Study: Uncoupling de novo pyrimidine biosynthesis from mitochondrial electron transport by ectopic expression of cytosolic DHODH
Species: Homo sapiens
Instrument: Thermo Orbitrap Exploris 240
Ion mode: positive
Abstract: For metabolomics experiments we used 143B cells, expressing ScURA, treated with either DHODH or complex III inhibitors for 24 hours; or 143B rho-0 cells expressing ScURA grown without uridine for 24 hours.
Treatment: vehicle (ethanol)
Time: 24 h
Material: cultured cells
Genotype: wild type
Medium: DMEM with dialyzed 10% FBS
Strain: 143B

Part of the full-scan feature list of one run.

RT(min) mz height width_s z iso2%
9.66 777.342 2.2e5 6 - -
9.66 380.858 1.1e5 22 - -
9.66 767.057 7.7e4 9 - -
9.66 691.062 7.7e4 12 - -
9.68 613.160 7.4e5 12 1 8
9.68 635.142 1.4e5 11 - -
9.68 428.276 1.1e5 291 - -
9.68 307.084 9.7e4 11 - -
9.69 240.925 1.3e5 30 - -
9.69 818.747 8.2e4 14 - -
9.71 218.984 8.8e4 28 - -
9.73 744.863 4.1e5 26 - -
9.73 142.948 2.8e5 25 - -
9.73 744.954 2.7e5 28 - -
9.73 715.145 2.1e5 10 - -
9.73 745.137 1.4e5 27 - -
9.74 467.997 1.1e5 10 - -
9.74 754.958 8.8e4 14 - -
9.74 259.093 8.4e4 8 - -
9.74 164.930 7.5e4 18 - -
9.74 338.886 7.5e4 22 - -
9.74 365.106 6.9e4 39 - -
9.76 714.393 2.6e5 21 - -
9.76 713.308 8.2e4 9 - -
9.77 744.498 3.1e5 34 - -
9.77 262.907 2.5e5 23 - -
9.77 818.848 1.5e5 23 2 -
9.77 659.903 1.5e5 16 - -
9.77 355.019 1.0e5 8 - -
9.77 682.708 9.6e4 12 - -
9.77 236.957 8.4e4 28 - -
9.79 220.935 1.5e5 23 - -
9.79 780.066 1.2e5 17 - -
9.80 819.149 2.2e5 27 - -
9.80 590.090 1.5e5 10 - -
9.80 375.224 8.8e4 11 - -
9.82 744.590 3.9e5 28 - -
9.82 715.229 1.3e5 23 - -
9.82 819.549 1.2e5 9 - -
9.82 715.312 8.0e4 20 - -
9.84 714.727 1.2e6 42 - -
9.84 779.611 7.4e5 37 - -
9.84 188.116 1.4e5 11 - -
9.85 263.088 4.2e5 9 - -
9.85 203.150 2.5e5 12 - -
9.85 659.980 1.1e5 21 - -
9.85 285.070 1.0e5 7 - -
9.85 678.624 8.5e4 5 - -
9.85 466.890 7.9e4 7 - -
9.87 779.520 5.8e5 40 - -
9.87 744.681 5.6e5 23 - -
9.87 857.271 1.9e5 19 2 -
9.87 245.077 1.5e5 8 - -
9.87 236.998 1.3e5 8 - -
9.87 857.872 9.1e4 14 - -
9.87 682.792 8.1e4 13 - -
9.87 788.879 8.0e4 5 - -
9.88 387.958 1.9e5 12 - -
9.88 271.054 1.8e5 8 - -
9.88 659.826 1.4e5 13 - -
9.88 659.594 8.9e4 23 - -
9.88 389.953 8.4e4 11 - -
9.90 249.072 7.0e5 9 1 -
9.90 714.978 5.3e5 31 - -
9.90 744.772 5.0e5 24 - -
9.90 779.337 3.7e5 26 - -
9.90 715.061 3.2e5 28 - -
9.90 779.884 2.6e5 48 - -
9.90 215.016 1.5e5 12 - -
9.90 364.203 9.4e4 14 - -
9.90 745.228 7.6e4 31 - -
9.90 678.687 7.0e4 7 - -
9.91 714.560 8.9e5 29 3 -
9.91 779.429 5.0e5 43 - -
9.91 779.793 4.2e5 32 - -
9.91 779.975 2.0e5 18 - -
9.91 769.061 1.9e5 45 - -
9.91 819.048 1.9e5 28 - -
9.91 285.200 1.3e5 126 - -
9.91 290.979 1.2e5 12 - -
9.91 682.708 1.0e5 7 - -
9.91 682.958 1.0e5 8 - -
9.91 768.879 9.4e4 25 - -
9.91 233.655 9.0e4 17 - -
9.93 714.644 1.0e6 47 - -
9.93 289.981 6.3e5 12 1 39
9.93 779.702 6.0e5 29 - -
9.93 714.477 5.5e5 40 3 -
9.93 528.940 2.9e5 16 - -
9.93 779.246 1.9e5 18 - -
9.93 819.249 1.9e5 21 - -
9.93 331.007 1.8e5 12 - -
9.93 723.665 1.7e5 22 - -
9.93 775.713 1.4e5 30 - -
9.93 857.671 1.3e5 31 - -
9.93 547.972 1.1e5 12 - -
9.93 563.950 1.0e5 14 - -
9.93 557.923 8.5e4 13 - -
9.93 333.003 7.0e4 7 - -
9.94 857.371 2.3e5 24 - -
9.94 818.948 2.0e5 31 - -
9.94 97.028 1.2e5 11 - -
9.94 617.823 1.1e5 9 - -
9.94 789.079 1.0e5 9 - -
9.94 524.956 9.5e4 10 - -
9.94 682.923 9.3e4 14 - -
9.94 164.128 9.1e4 50 - -
9.94 604.923 8.9e4 13 - -
9.94 288.084 8.1e4 11 - -
9.96 523.972 1.3e5 12 - -
9.96 213.095 8.2e4 22 - -
9.98 745.045 2.1e5 29 - -
9.98 530.034 2.1e5 12 - -
9.98 660.941 1.5e5 13 - -
9.98 322.090 1.3e5 9 - -
9.98 418.963 8.6e4 8 - -
9.98 834.689 7.4e4 6 - -
9.99 259.021 9.3e5 11 1 -
9.99 299.014 4.3e5 11 - -
9.99 277.032 3.1e5 9 - -
9.99 659.748 2.3e5 8 - -
9.99 506.946 1.7e5 12 - -
9.99 212.090 1.1e5 12 - -
9.99 212.102 9.3e4 55 - -
9.99 137.983 7.4e4 6 - -
9.99 626.906 7.3e4 7 - -
10.01 775.212 1.8e5 10 - -
10.01 846.167 1.3e5 7 - -
10.01 714.310 1.3e5 22 - -
10.01 688.056 1.2e5 10 - -
10.01 897.224 8.6e4 14 - -
10.01 294.059 8.5e4 7 - -
10.01 835.383 7.4e4 13 - -
10.02 678.812 1.1e5 8 - -
10.02 678.749 9.1e4 10 - -
10.04 444.032 9.0e5 15 1 -
10.04 819.450 1.2e5 16 - -
10.05 142.939 2.0e5 12 - -
10.05 262.888 1.3e5 10 - -
10.07 723.932 2.2e5 8 - -
10.07 857.471 1.9e5 32 - -
10.07 466.014 1.9e5 14 - -
10.07 882.593 9.7e4 8 - -
10.07 739.699 7.7e4 5 - -
10.07 845.441 7.6e4 8 - -
10.08 659.671 1.5e5 16 - -
10.08 884.634 1.0e5 8 - -
10.08 818.747 8.6e4 13 - -
10.08 777.529 7.8e4 7 - -
10.10 705.057 2.6e5 22 - -
10.10 775.283 2.4e5 13 - -
10.10 310.009 9.5e4 10 - -
10.12 243.027 2.7e5 13 - -
10.12 834.920 2.3e5 28 - -
10.13 775.641 2.0e5 21 - -
10.13 705.474 1.4e5 17 - -
10.13 225.016 1.2e5 11 - -
10.13 834.688 7.9e4 12 - -
10.13 833.353 7.8e4 8 - -
10.15 384.967 9.8e4 18 - -
10.16 362.986 3.7e5 19 - -
10.16 775.355 3.3e5 38 - -
10.16 775.570 2.8e5 25 - -
10.16 678.499 1.2e5 4 - -
10.16 628.067 1.1e5 10 - -
10.16 739.512 9.5e4 6 - -
10.18 284.197 7.1e5 290 - -
10.18 185.128 6.1e5 14 2 -
10.18 606.085 4.2e5 10 1 -
10.18 723.732 2.5e5 17 - -
10.18 835.074 1.7e5 26 - -
10.18 678.561 1.1e5 7 - -
10.18 388.182 9.2e4 52 - -
10.19 775.498 3.5e5 17 - -
10.19 775.426 3.4e5 14 - -
10.19 835.229 1.5e5 37 - -
10.19 706.084 1.2e5 8 - -
10.19 704.889 1.1e5 16 - -
10.19 529.050 1.0e5 12 - -
10.19 845.967 9.4e4 27 - -
10.19 833.137 7.6e4 7 - -
10.19 842.286 7.3e4 14 - -
10.21 505.974 7.9e5 11 1 -
10.21 705.140 2.8e5 43 - -
10.21 505.962 2.1e5 11 - -
10.21 527.956 2.0e5 12 - -
10.21 603.938 7.1e4 10 - -
10.22 341.004 5.1e5 18 - -
10.22 744.407 2.1e5 8 - -
10.22 739.699 1.7e5 8 - -
10.22 857.170 1.6e5 7 - -
10.22 857.571 1.5e5 7 - -
10.22 846.067 1.2e5 29 - -
10.22 776.879 1.1e5 19 - -
10.22 659.956 1.0e5 11 - -
10.22 788.811 9.3e4 7 - -
10.22 156.981 7.7e4 167 - -
10.22 617.823 7.5e4 10 - -
10.22 681.939 7.4e4 8 - -
10.22 112.050 7.2e4 12 - -
